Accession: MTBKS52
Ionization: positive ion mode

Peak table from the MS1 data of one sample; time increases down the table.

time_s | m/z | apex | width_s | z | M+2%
1069 | 108.967 | 2.6e1 | 3 | - | -
1070 | 103.508 | 3.6e1 | 3 | - | -
1070 | 178.996 | 3.3e1 | 4 | - | -
1070 | 124.960 | 2.9e1 | 6 | - | -
1070 | 447.741 | 1.5e1 | 3 | - | -
1071 | 163.992 | 2.6e1 | 4 | - | -
1071 | 434.724 | 2.3e1 | 5 | - | -
1071 | 735.504 | 1.2e1 | 4 | - | -
1071 | 201.008 | 2.4e1 | 3 | - | -
1072 | 284.913 | 2.5e1 | 4 | - | -
1072 | 176.974 | 1.4e1 | 5 | - | -
1072 | 776.523 | 8.1e0 | 4 | - | -
1073 | 313.824 | 3.7e1 | 4 | - | -
1073 | 117.938 | 2.5e1 | 8 | - | -
1073 | 217.867 | 2.0e1 | 6 | - | -
1073 | 467.696 | 1.2e1 | 4 | - | -
1073 | 490.679 | 1.0e1 | 3 | - | -
1074 | 215.885 | 1.2e1 | 3 | - | -
1074 | 421.800 | 2.3e1 | 3 | - | -
1074 | 105.963 | 7.1e0 | 7 | - | -
1075 | 125.965 | 2.2e1 | 3 | - | -
1075 | 109.025 | 1.8e1 | 9 | - | -
1075 | 392.814 | 9.1e0 | 5 | - | -
1075 | 111.519 | 1.5e1 | 3 | - | -
1075 | 176.974 | 1.4e1 | 5 | - | -
1076 | 143.966 | 3.1e1 | 4 | - | -
1076 | 568.687 | 9.8e0 | 4 | - | -
1076 | 190.980 | 1.2e1 | 3 | - | -
1076 | 129.952 | 1.1e1 | 3 | - | -
1077 | 144.984 | 3.0e1 | 6 | - | -
1077 | 137.990 | 2.9e1 | 3 | - | -
1077 | 127.458 | 2.1e1 | 2 | - | -
1077 | 288.898 | 1.0e1 | 6 | - | -
1077 | 103.960 | 9.1e0 | 5 | - | -
1077 | 110.977 | 8.1e0 | 4 | - | -
1077 | 494.819 | 3.8e1 | 4 | 1 | -
1077 | 126.967 | 2.3e1 | 9 | - | -
1077 | 418.795 | 9.1e0 | 4 | - | -
1078 | 138.994 | 2.6e1 | 7 | - | -
1078 | 163.992 | 2.2e1 | 8 | - | -
1078 | 525.732 | 1.8e1 | 5 | - | -
1078 | 247.861 | 1.6e1 | 3 | - | -
1078 | 111.524 | 1.4e1 | 5 | - | -
1078 | 185.929 | 1.4e1 | 3 | - | -
1078 | 596.656 | 5.1e0 | 4 | - | -
1079 | 301.896 | 1.9e1 | 3 | - | -
1079 | 404.814 | 1.8e1 | 4 | - | -
1079 | 176.981 | 1.7e1 | 5 | - | -
1079 | 492.831 | 1.2e1 | 5 | - | -
1079 | 110.523 | 3.0e1 | 13 | - | -
1079 | 117.943 | 2.9e1 | 7 | - | -
1080 | 217.865 | 2.0e1 | 6 | - | -
1080 | 146.976 | 1.8e1 | 5 | - | -
1080 | 134.480 | 1.0e1 | 5 | - | -
1080 | 184.918 | 4.1e0 | 6 | - | -
1080 | 334.784 | 1.1e1 | 3 | - | -
1081 | 102.015 | 8.1e0 | 7 | - | -
1081 | 244.877 | 2.6e1 | 6 | - | -
1081 | 285.897 | 2.4e1 | 5 | - | -
1081 | 148.473 | 1.2e1 | 6 | - | -
1081 | 105.966 | 1.1e1 | 2 | - | -
1081 | 125.477 | 9.1e0 | 4 | - | -
1081 | 122.974 | 7.1e0 | 4 | - | -
1082 | 305.903 | 1.8e1 | 3 | - | -
1082 | 296.833 | 1.2e1 | 5 | - | -
1082 | 595.671 | 8.1e0 | 5 | - | -
1082 | 206.432 | 7.1e0 | 7 | - | -
1082 | 463.714 | 6.1e0 | 4 | - | -
1082 | 280.868 | 5.6e0 | 6 | - | -
1083 | 256.899 | 3.4e1 | 5 | - | -
1083 | 155.989 | 1.9e1 | 4 | - | -
1083 | 208.424 | 6.1e0 | 6 | - | -
1083 | 184.984 | 3.0e1 | 4 | - | -
1083 | 478.726 | 1.1e1 | 4 | - | -
1083 | 581.651 | 6.1e0 | 5 | - | -
1083 | 278.863 | 5.1e0 | 4 | - | -
1084 | 318.801 | 3.1e1 | 6 | - | -
1084 | 200.997 | 1.5e1 | 5 | - | -
1084 | 435.722 | 1.1e1 | 3 | - | -
1084 | 481.740 | 1.8e1 | 8 | - | -
1084 | 146.979 | 1.5e1 | 4 | - | -
1084 | 112.519 | 9.1e0 | 7 | - | -
1084 | 100.009 | 6.1e0 | 4 | - | -
1085 | 126.963 | 1.7e1 | 5 | - | -
1085 | 254.873 | 1.1e1 | 3 | - | -
1085 | 125.964 | 9.8e0 | 6 | - | -
1085 | 100.961 | 5.2e0 | 4 | - | -
1085 | 494.696 | 4.1e0 | 3 | - | -
1085 | 391.307 | 4.1e0 | 4 | - | -
1086 | 244.873 | 3.5e1 | 5 | - | -
1086 | 318.796 | 3.1e1 | 3 | - | -
1086 | 100.512 | 1.6e1 | 9 | - | -
1086 | 158.002 | 1.1e1 | 4 | - | -
1086 | 464.709 | 7.1e0 | 6 | - | -
1086 | 199.990 | 6.5e0 | 6 | - | -
1086 | 247.869 | 2.0e1 | 8 | - | -
1086 | 373.800 | 4.1e0 | 3 | - | -
1087 | 117.943 | 2.6e1 | 5 | - | -
1087 | 361.799 | 1.7e1 | 8 | - | -
1087 | 449.810 | 8.1e0 | 4 | - | -
1087 | 330.811 | 7.1e0 | 6 | - | -
1087 | 300.907 | 8.1e0 | 4 | - | -
1088 | 107.965 | 4.1e0 | 5 | - | -
1088 | 670.621 | 3.0e0 | 4 | - | -
1088 | 235.881 | 1.7e1 | 2 | - | -
1088 | 598.647 | 9.1e0 | 5 | - | -
1088 | 274.899 | 7.3e0 | 4 | - | -
1089 | 115.969 | 3.7e1 | 4 | - | -
1090 | 149.958 | 1.6e1 | 2 | - | -
1090 | 131.934 | 1.2e1 | 7 | - | -
1090 | 185.926 | 7.1e0 | 6 | - | -
1090 | 509.722 | 2.5e1 | 5 | - | -
1090 | 169.976 | 1.8e1 | 6 | - | -
1090 | 361.805 | 1.5e1 | 3 | - | -
1090 | 129.962 | 1.2e1 | 5 | - | -
1090 | 160.963 | 4.8e0 | 6 | - | -
1091 | 105.966 | 5.1e0 | 3 | - | -
1091 | 121.970 | 3.0e0 | 4 | - | -
1091 | 415.766 | 8.1e0 | 4 | - | -
1092 | 156.971 | 2.5e1 | 7 | - | -
1092 | 230.891 | 1.1e1 | 3 | - | -
1092 | 153.952 | 9.1e0 | 3 | - | -
1093 | 263.871 | 3.6e1 | 5 | - | -
1093 | 261.864 | 8.0e0 | 4 | - | -
1093 | 594.655 | 3.0e0 | 2 | - | -
1093 | 113.857 | 3.0e0 | 5 | - | -
1094 | 102.020 | 4.1e0 | 5 | - | -
1094 | 512.826 | 1.1e1 | 4 | - | -
1094 | 201.877 | 3.0e0 | 3 | - | -
1095 | 111.020 | 3.1e1 | 3 | - | -
1095 | 112.020 | 1.4e1 | 9 | - | -
1095 | 100.931 | 5.1e0 | 5 | - | -
1095 | 308.862 | 2.0e0 | 4 | - | -
1095 | 143.961 | 3.4e1 | 9 | - | -
1096 | 112.959 | 1.7e1 | 6 | - | -
1096 | 129.955 | 6.1e0 | 2 | - | -
1096 | 147.969 | 5.6e0 | 4 | - | -
1096 | 361.808 | 5.1e0 | 4 | - | -
1096 | 497.696 | 3.0e0 | 5 | - | -
1096 | 115.970 | 3.0e1 | 4 | - | -
1096 | 195.908 | 4.1e0 | 4 | - | -
1097 | 149.955 | 1.1e1 | 5 | - | -
1097 | 144.941 | 3.0e0 | 7 | - | -
1098 | 299.900 | 6.1e0 | 4 | - | -
1098 | 511.755 | 2.0e0 | 5 | - | -
1099 | 100.936 | 6.3e0 | 2 | - | -
1099 | 153.946 | 5.1e0 | 4 | - | -
1099 | 160.993 | 8.1e0 | 3 | - | -
1099 | 477.758 | 2.0e0 | 5 | - | -
1100 | 110.023 | 1.9e1 | 4 | - | -
1100 | 131.976 | 1.1e1 | 5 | - | -
1100 | 163.942 | 9.1e0 | 10 | - | -
1100 | 135.947 | 9.1e0 | 6 | - | -
1100 | 138.975 | 6.4e0 | 3 | - | -
1100 | 272.891 | 6.1e0 | 4 | - | -
1100 | 144.989 | 5.1e0 | 9 | - | -
1100 | 299.878 | 3.0e0 | 4 | - | -
1101 | 420.779 | 5.1e0 | 6 | - | -
1101 | 101.965 | 4.1e0 | 11 | - | -
1101 | 102.016 | 5.1e0 | 7 | - | -
1102 | 263.866 | 2.1e1 | 4 | - | -
1102 | 118.945 | 1.4e1 | 6 | - | -
1102 | 330.806 | 5.1e0 | 2 | - | -
1104 | 100.511 | 1.3e1 | 6 | - | -
1104 | 301.833 | 3.0e0 | 3 | - | -
1104 | 363.793 | 1.5e1 | 10 | - | -
1104 | 101.039 | 5.1e0 | 2 | - | -
1105 | 263.872 | 3.0e1 | 7 | - | -
1105 | 112.959 | 1.1e1 | 9 | - | -
1105 | 464.753 | 2.0e0 | 5 | - | -
1106 | 130.011 | 5.1e0 | 4 | - | -
1106 | 110.020 | 1.2e1 | 3 | - | -
1107 | 512.817 | 1.0e1 | 6 | - | -
1107 | 147.955 | 3.0e0 | 4 | - | -
1108 | 182.980 | 3.2e1 | 5 | - | -
1108 | 114.971 | 2.4e1 | 4 | - | -
1108 | 131.973 | 1.0e1 | 5 | - | -
1108 | 182.987 | 3.3e1 | 5 | - | -
1108 | 126.972 | 8.1e0 | 4 | - | -
1108 | 125.970 | 5.7e0 | 4 | - | -
1109 | 186.959 | 3.6e1 | 4 | - | -
1109 | 139.966 | 3.6e1 | 5 | - | -
1109 | 117.939 | 2.6e1 | 22 | - | -
1109 | 105.972 | 3.0e0 | 3 | - | -
1109 | 159.973 | 3.0e1 | 9 | - | -
1109 | 107.953 | 1.2e1 | 7 | - | -
1109 | 119.948 | 3.0e0 | 2 | - | -
1109 | 509.736 | 2.0e0 | 7 | - | -
1110 | 153.954 | 4.3e0 | 3 | - | -
1110 | 145.957 | 2.6e1 | 4 | - | -
1111 | 243.890 | 5.1e0 | 5 | - | -
1111 | 116.987 | 3.0e0 | 2 | - | -
1111 | 139.021 | 3.0e0 | 3 | - | -
1111 | 102.952 | 3.0e0 | 5 | - | -
1112 | 156.974 | 9.1e0 | 3 | - | -
1112 | 157.999 | 7.9e0 | 5 | - | -
1112 | 111.028 | 5.1e0 | 4 | - | -
1112 | 131.939 | 4.1e0 | 5 | - | -
1112 | 436.350 | 4.1e0 | 2 | - | -
1113 | 107.956 | 1.4e1 | 6 | - | -
1114 | 115.972 | 1.4e1 | 4 | - | -
1114 | 141.905 | 3.2e0 | 3 | - | -
1115 | 165.453 | 2.0e0 | 4 | - | -
1116 | 101.968 | 5.4e0 | 4 | - | -
1116 | 414.741 | 5.1e0 | 5 | - | -
1116 | 311.838 | 3.0e0 | 4 | - | -
1116 | 151.969 | 3.0e0 | 4 | - | -
1117 | 258.890 | 3.5e1 | 3 | - | -
1117 | 149.958 | 5.1e0 | 5 | - | -
1117 | 118.946 | 3.5e1 | 11 | - | -
1117 | 256.898 | 5.1e0 | 4 | - | -
1117 | 187.969 | 3.0e0 | 4 | - | -
1117 | 208.963 | 3.0e0 | 4 | - | -
1117 | 412.749 | 3.0e0 | 4 | - | -
1118 | 139.968 | 3.1e1 | 13 | - | -
1118 | 193.928 | 8.1e0 | 7 | - | -
1118 | 136.959 | 4.1e0 | 4 | - | -
1118 | 543.708 | 2.0e0 | 4 | - | -
1118 | 263.869 | 2.1e1 | 3 | - | -
1119 | 107.954 | 1.6e1 | 4 | - | -
1119 | 151.955 | 4.1e0 | 3 | - | -
1120 | 159.969 | 2.7e1 | 8 | - | -
1120 | 126.954 | 4.1e0 | 5 | - | -
1120 | 276.898 | 7.1e0 | 6 | - | -
1120 | 217.863 | 6.1e0 | 4 | - | -
1120 | 179.074 | 4.1e0 | 4 | - | -
1120 | 129.047 | 3.0e0 | 6 | - | -
1121 | 131.929 | 4.0e0 | 4 | - | -
1122 | 186.960 | 3.1e1 | 8 | - | -
1122 | 291.879 | 6.1e0 | 3 | - | -
1123 | 114.972 | 1.5e1 | 3 | - | -
1123 | 146.940 | 1.8e1 | 3 | - | -
1123 | 100.511 | 2.0e0 | 4 | - | -
1125 | 118.948 | 3.7e1 | 7 | - | -
1125 | 112.959 | 9.9e0 | 7 | - | -
1125 | 101.966 | 3.0e0 | 6 | - | -
1126 | 107.957 | 1.6e1 | 4 | - | -
1126 | 140.997 | 1.0e1 | 3 | - | -
1126 | 318.807 | 5.1e0 | 2 | - | -
1126 | 226.880 | 3.0e0 | 3 | - | -
1127 | 117.939 | 2.9e1 | 10 | - | -
1128 | 235.875 | 9.1e0 | 5 | - | -
1128 | 102.094 | 6.1e0 | 4 | - | -
1128 | 107.953 | 1.3e1 | 4 | - | -
1128 | 128.036 | 3.0e0 | 6 | - | -
1129 | 142.966 | 2.9e1 | 10 | - | -
1129 | 246.870 | 1.8e1 | 11 | - | -
1129 | 161.983 | 5.1e0 | 4 | - | -
1129 | 105.938 | 4.1e0 | 4 | - | -
1130 | 287.893 | 6.1e0 | 5 | - | -
1131 | 160.968 | 4.1e0 | 5 | - | -
1131 | 409.786 | 4.1e0 | 5 | - | -
1132 | 100.937 | 9.3e0 | 8 | - | -
1132 | 145.933 | 3.5e1 | 7 | - | -
1134 | 143.964 | 3.5e1 | 5 | - | -
1134 | 114.960 | 9.1e0 | 4 | - | -
1134 | 270.886 | 2.0e0 | 5 | - | -
1134 | 164.955 | 2.0e0 | 4 | - | -
1135 | 117.942 | 2.7e1 | 5 | - | -
1135 | 163.943 | 1.7e1 | 8 | - | -
1135 | 184.983 | 9.1e0 | 3 | - | -
1135 | 303.879 | 8.1e0 | 4 | - | -
1135 | 107.950 | 1.1e1 | 5 | - | -
1136 | 186.964 | 2.8e1 | 7 | - | -
1136 | 108.969 | 2.0e0 | 4 | - | -
1136 | 135.951 | 3.2e1 | 8 | - | -
1137 | 146.945 | 2.1e1 | 13 | - | -
1137 | 124.957 | 4.1e0 | 7 | - | -
1137 | 141.003 | 8.1e0 | 6 | - | -
1138 | 117.938 | 2.8e1 | 7 | - | -
1139 | 100.932 | 1.2e1 | 8 | - | -
1139 | 195.922 | 6.1e0 | 5 | - | -
1140 | 154.972 | 1.0e1 | 7 | - | -
1141 | 139.965 | 2.0e1 | 12 | - | -
1141 | 130.008 | 4.1e0 | 4 | - | -
1141 | 453.808 | 8.1e0 | 2 | - | -
1142 | 135.947 | 3.1e1 | 12 | - | -
1142 | 142.968 | 1.6e1 | 6 | - | -
1142 | 164.954 | 3.0e0 | 4 | - | -
1143 | 143.965 | 2.8e1 | 6 | - | -
1143 | 143.961 | 2.6e1 | 7 | - | -
1143 | 186.961 | 2.5e1 | 15 | - | -
1144 | 131.968 | 7.1e0 | 4 | - | -
1144 | 242.881 | 4.3e0 | 4 | - | -
1145 | 117.942 | 3.6e1 | 5 | - | -
1145 | 114.973 | 1.3e1 | 6 | - | -
1145 | 118.947 | 3.6e1 | 6 | - | -
1145 | 107.953 | 1.8e1 | 7 | - | -
1145 | 258.888 | 1.4e1 | 3 | - | -
1145 | 111.032 | 8.1e0 | 5 | - | -
1145 | 513.821 | 3.0e0 | 5 | - | -
1146 | 135.951 | 2.6e1 | 6 | - | -
1147 | 130.967 | 3.0e1 | 6 | - | -
1147 | 412.774 | 3.0e0 | 4 | - | -
1147 | 107.957 | 1.5e1 | 3 | - | -
1148 | 117.938 | 3.2e1 | 7 | - | -
1149 | 106.993 | 4.1e0 | 12 | - | -
1149 | 100.929 | 8.6e0 | 5 | - | -
1150 | 258.883 | 1.4e1 | 3 | - | -
1150 | 103.966 | 4.1e0 | 3 | - | -
1150 | 159.971 | 1.5e1 | 6 | - | -
1150 | 137.973 | 3.0e0 | 6 | - | -
1151 | 135.947 | 2.7e1 | 8 | - | -
1151 | 246.876 | 1.5e1 | 4 | - | -
1151 | 101.960 | 3.0e0 | 5 | - | -
1151 | 130.971 | 2.9e1 | 13 | - | -
1151 | 146.945 | 1.8e1 | 8 | - | -
1151 | 158.006 | 5.9e0 | 10 | - | -
1152 | 143.960 | 2.2e1 | 4 | - | -
1152 | 263.868 | 1.1e1 | 3 | - | -
1152 | 161.955 | 2.0e0 | 4 | - | -
1153 | 164.945 | 2.0e0 | 3 | - | -
1154 | 118.946 | 3.6e1 | 11 | - | -
1154 | 126.961 | 3.0e0 | 2 | - | -
1155 | 107.950 | 1.5e1 | 3 | - | -
1155 | 139.971 | 1.2e1 | 4 | - | -
1155 | 223.071 | 5.1e0 | 4 | - | -
1155 | 171.152 | 6.1e0 | 2 | - | -
1155 | 280.885 | 3.0e0 | 6 | - | -
1156 | 135.952 | 2.3e1 | 7 | - | -
1156 | 143.965 | 1.9e1 | 4 | - | -
1156 | 100.941 | 5.1e0 | 3 | - | -
1156 | 140.961 | 5.1e0 | 4 | - | -
1157 | 106.994 | 3.0e0 | 3 | - | -
1158 | 114.971 | 1.1e1 | 7 | - | -
1158 | 186.955 | 2.2e1 | 5 | - | -
1158 | 107.955 | 1.4e1 | 9 | - | -
1158 | 262.853 | 6.2e0 | 3 | - | -
1158 | 236.943 | 4.1e0 | 3 | - | -
1159 | 117.941 | 2.8e1 | 7 | - | -
1159 | 161.976 | 4.1e0 | 4 | - | -
1160 | 146.944 | 1.6e1 | 5 | - | -
1160 | 102.096 | 6.1e0 | 11 | - | -
1160 | 115.969 | 3.4e0 | 3 | - | -
1160 | 470.846 | 3.0e0 | 4 | - | -
1161 | 142.970 | 1.2e1 | 4 | - | -
1161 | 100.933 | 6.5e0 | 9 | - | -
1161 | 112.957 | 6.1e0 | 3 | - | -
1161 | 115.938 | 2.0e0 | 5 | - | -
1162 | 145.929 | 2.9e1 | 4 | - | -
1162 | 163.948 | 1.6e1 | 5 | - | -
1163 | 118.947 | 3.4e1 | 5 | - | -
1163 | 117.937 | 3.2e1 | 6 | - | -
1163 | 217.869 | 3.5e0 | 4 | - | -
1164 | 135.946 | 2.2e1 | 6 | - | -
1166 | 186.957 | 2.4e1 | 5 | - | -
1168 | 111.966 | 4.1e0 | 2 | - | -
